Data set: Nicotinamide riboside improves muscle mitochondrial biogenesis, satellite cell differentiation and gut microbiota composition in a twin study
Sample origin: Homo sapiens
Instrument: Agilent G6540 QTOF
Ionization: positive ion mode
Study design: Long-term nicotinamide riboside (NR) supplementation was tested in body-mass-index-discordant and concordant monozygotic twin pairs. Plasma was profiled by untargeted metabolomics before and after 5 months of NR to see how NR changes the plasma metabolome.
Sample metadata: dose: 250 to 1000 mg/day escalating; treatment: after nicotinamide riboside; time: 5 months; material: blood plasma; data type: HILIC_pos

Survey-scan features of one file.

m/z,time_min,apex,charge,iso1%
547.220,0.52,1.1e4,1,33
354.100,0.52,3.4e3,-,-
244.191,0.53,1.5e4,1,15
284.331,0.53,1.1e4,-,-
301.119,0.53,7.4e3,1,16
336.182,0.53,5.2e3,-,-
285.124,0.53,3.8e3,-,-
452.213,0.53,3.0e3,-,-
433.331,0.53,2.8e3,-,-
211.144,0.54,7.9e3,-,-
357.279,0.54,7.9e3,-,-
240.144,0.54,5.9e3,-,-
396.223,0.54,5.2e3,-,-
195.088,0.55,3.1e5,1,9
363.217,0.55,1.4e4,-,-
289.119,0.55,1.3e4,-,-
307.202,0.55,1.1e4,-,-
258.280,0.55,4.4e3,-,-
198.053,0.56,4.2e4,-,-
181.026,0.56,2.8e4,-,-
197.129,0.56,9.6e3,-,-
146.064,0.56,9.4e3,-,-
225.064,0.56,8.7e3,-,-
370.208,0.56,6.8e3,-,-
595.349,0.57,1.7e4,1,39
230.248,0.57,1.1e4,-,-
593.334,0.57,9.0e3,-,-
400.378,0.57,3.7e3,-,-
319.130,0.57,2.8e3,-,-
436.236,0.58,3.8e5,1,29
480.272,0.58,6.0e4,1,32
597.365,0.58,3.7e4,1,39
418.224,0.58,1.4e4,1,25
408.229,0.58,8.2e3,-,-
494.288,0.58,7.6e3,1,29
442.162,0.58,7.3e3,1,30
207.092,0.58,7.0e3,1,25
467.277,0.58,6.6e3,-,-
235.098,0.58,6.0e3,-,-
498.156,0.58,5.1e3,-,-
474.191,0.58,4.7e3,-,-
306.172,0.58,4.6e3,-,-
294.110,0.58,4.6e3,-,-
352.177,0.58,4.5e3,-,-
458.216,0.58,4.3e3,1,25
271.205,0.58,4.0e3,-,-
291.150,0.58,3.5e3,-,-
372.346,0.58,3.0e3,-,-
114.091,0.59,2.7e6,1,6
227.176,0.59,3.0e5,-,-
79.054,0.59,6.2e3,-,-
69.070,0.59,5.6e3,-,-
96.081,0.59,4.6e3,-,-
776.540,0.59,2.9e3,1,66
583.256,0.60,5.5e4,-,-
220.146,0.60,5.0e3,-,-
210.222,0.60,4.7e3,-,-
582.247,0.60,3.1e3,-,-
333.145,0.61,3.2e4,1,18
195.114,0.61,9.3e3,-,-
349.140,0.61,7.5e3,1,17
158.118,0.61,4.6e3,-,-
200.238,0.61,4.2e3,-,-
140.107,0.61,2.7e3,-,-
284.171,0.62,1.1e4,-,-
267.144,0.62,1.1e4,-,-
132.102,0.62,5.1e3,-,-
228.195,0.62,4.4e3,-,-
402.357,0.62,3.3e3,-,-
460.275,0.63,1.6e4,-,-
144.982,0.63,7.4e3,-,-
146.980,0.63,3.9e3,-,-
647.235,0.63,3.2e3,1,43
585.270,0.64,5.7e4,1,31
584.262,0.64,5.3e4,-,-
665.246,0.64,4.8e4,1,39
144.102,0.64,1.2e4,-,-
166.159,0.64,9.0e3,-,-
538.482,0.64,5.3e3,-,-
156.102,0.64,4.5e3,-,-
299.140,0.64,4.2e3,-,-
902.698,0.64,4.1e3,1,57
184.206,0.64,3.5e3,-,-
900.683,0.64,3.1e3,1,60
100.076,0.65,3.7e4,-,-
181.072,0.65,2.3e4,1,9
874.667,0.65,1.3e4,1,55
876.682,0.65,1.2e4,1,57
872.651,0.65,8.2e3,1,51
878.698,0.65,7.6e3,1,55
228.233,0.65,7.0e3,1,16
169.097,0.65,4.1e3,-,-
818.608,0.66,3.6e5,1,50
790.577,0.66,2.6e5,1,49
816.592,0.66,8.3e4,1,49
854.570,0.66,5.8e4,1,52
856.584,0.66,3.0e4,1,47
846.636,0.66,2.0e4,1,54
894.601,0.66,1.9e4,-,-
860.616,0.66,1.5e4,1,52
850.667,0.66,1.5e4,-,-
862.632,0.66,1.4e4,1,48
858.599,0.66,1.2e4,-,-
844.622,0.66,9.5e3,1,54
852.554,0.66,8.7e3,-,-
880.583,0.66,5.8e3,-,-
1584.167,0.66,5.4e3,-,-
842.605,0.66,5.1e3,1,54
879.574,0.66,3.6e3,-,-
852.676,0.66,2.9e3,-,-
834.603,0.67,1.1e6,1,50
794.607,0.67,5.6e5,1,49
792.592,0.67,4.7e5,1,51
766.577,0.67,3.8e5,1,47
832.587,0.67,3.1e5,1,49
768.591,0.67,3.0e5,1,41
764.561,0.67,1.0e5,1,47
830.571,0.67,9.0e4,1,50
130.160,0.67,3.9e4,1,10
828.555,0.67,1.4e4,1,54
1559.161,0.67,4.8e3,-,-
806.572,0.68,3.3e6,1,50
808.586,0.68,1.7e6,1,41
810.602,0.68,1.0e6,1,44
1588.138,0.68,1.5e5,1,90
804.556,0.68,9.3e4,1,51
1575.160,0.68,2.2e4,1,111
1550.152,0.68,1.7e4,1,72
1581.182,0.68,4.5e3,-,-
354.030,0.68,2.8e3,-,-
454.389,0.68,2.8e3,-,-
782.571,0.69,2.5e6,1,46
784.585,0.69,1.6e6,1,42
780.556,0.69,1.4e6,1,46
786.601,0.69,1.3e6,1,43
1564.134,0.69,1.5e5,1,86
742.576,0.69,6.4e4,1,43
778.540,0.69,3.8e4,1,49
426.358,0.69,2.4e4,1,28
1560.105,0.69,1.6e4,-,-
1526.143,0.69,9.3e3,1,77
1524.133,0.69,7.4e3,1,72
428.372,0.69,5.9e3,-,-
740.557,0.69,3.9e3,-,-
758.571,0.70,5.6e6,1,45
760.584,0.70,2.3e6,1,37
756.556,0.70,3.4e5,1,43
1516.135,0.70,2.6e5,1,91
1540.133,0.70,1.6e5,1,78
1538.118,0.70,6.9e4,1,92
1514.116,0.70,3.6e4,1,88
754.539,0.70,3.4e4,-,-
184.074,0.70,3.0e4,1,5
1512.104,0.70,1.0e4,1,84
424.344,0.70,8.8e3,1,33
775.601,0.70,7.0e3,-,-
718.566,0.70,6.7e3,-,-
125.000,0.70,5.2e3,-,-
716.558,0.70,3.7e3,1,41
1501.134,0.70,3.0e3,-,-
732.555,0.71,4.0e5,1,43
730.539,0.71,1.3e5,1,43
706.539,0.71,6.8e4,1,36
185.129,0.71,3.6e4,1,9
1490.116,0.71,3.4e4,1,85
704.523,0.71,3.3e4,1,39
195.123,0.71,2.9e4,1,9
400.342,0.71,2.1e4,1,24
398.327,0.71,1.2e4,1,27
1488.100,0.71,1.2e4,1,95
720.557,0.71,1.1e4,1,42
1464.098,0.71,8.0e3,1,70
396.311,0.71,5.3e3,-,-
1462.079,0.71,4.2e3,-,-
212.149,0.71,4.2e3,-,-
1486.090,0.71,2.9e3,-,-
370.296,0.72,1.1e5,1,22
358.296,0.72,7.5e4,1,23
678.508,0.72,3.1e4,1,38
750.544,0.72,3.0e4,1,40
748.530,0.72,2.9e4,1,45
372.311,0.72,2.8e4,1,25
392.280,0.72,1.7e4,1,33
394.295,0.72,6.8e3,-,-
122.096,0.72,6.4e3,-,-
1508.104,0.72,6.1e3,1,76
676.493,0.72,4.4e3,-,-
1534.125,0.72,4.2e3,1,75
585.272,0.73,1.1e5,1,34
368.280,0.73,3.8e4,1,25
1342.835,0.73,2.4e4,1,81
356.280,0.73,2.3e4,1,22
184.170,0.73,2.2e4,-,-
724.528,0.73,1.6e4,1,47
722.514,0.73,8.9e3,1,55
1366.834,0.73,8.1e3,1,77
151.096,0.73,7.2e3,-,-
570.310,0.73,6.6e3,-,-
583.255,0.73,5.4e3,-,-
1390.832,0.73,5.2e3,1,74
